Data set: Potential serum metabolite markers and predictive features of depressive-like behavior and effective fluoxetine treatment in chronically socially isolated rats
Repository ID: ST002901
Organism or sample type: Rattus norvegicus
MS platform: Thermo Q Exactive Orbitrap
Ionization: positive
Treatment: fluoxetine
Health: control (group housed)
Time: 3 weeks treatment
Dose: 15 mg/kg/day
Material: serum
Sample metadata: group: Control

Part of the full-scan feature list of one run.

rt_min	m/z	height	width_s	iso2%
15.24	184.057	2.0e4	30	-
15.24	92.037	2.0e4	56	-
15.24	184.144	1.8e4	40	-
15.30	74.060	4.6e5	40	-
15.30	216.145	4.2e5	13	-
15.30	223.074	2.8e5	13	-
15.30	279.685	2.2e5	17	-
15.30	108.576	1.8e5	13	-
15.30	110.008	1.0e5	60	-
15.30	125.038	8.5e4	53	-
15.30	188.127	6.5e4	13	-
15.30	165.067	5.5e4	56	-
15.30	296.115	4.1e4	20	-
15.30	238.109	3.5e4	113	-
15.30	95.044	3.1e4	43	-
15.30	140.081	2.5e4	66	-
15.30	210.112	2.4e4	43	-
15.30	222.068	2.3e4	70	-
15.30	82.013	2.2e4	40	-
15.30	381.259	2.0e4	86	-
15.30	204.123	2.0e4	86	-
15.35	196.153	1.0e6	13	-
15.35	241.030	9.9e5	13	8
15.35	130.086	9.7e5	20	-
15.35	143.118	8.8e5	13	-
15.35	84.081	7.7e5	50	-
15.35	249.045	7.2e5	13	-
15.35	245.038	5.5e5	13	-
15.35	285.119	3.4e5	13	-
15.35	210.121	3.3e5	13	-
15.35	239.138	1.6e5	13	-
15.35	156.077	1.3e5	20	-
15.35	232.103	8.5e4	13	-
15.35	114.558	4.8e4	63	-
15.35	307.101	4.1e4	13	-
15.35	520.507	2.5e4	109	-
15.35	150.091	1.8e4	106	-
15.35	146.117	1.8e4	53	-
15.41	203.139	2.8e5	17	-
15.41	168.077	1.9e5	23	-
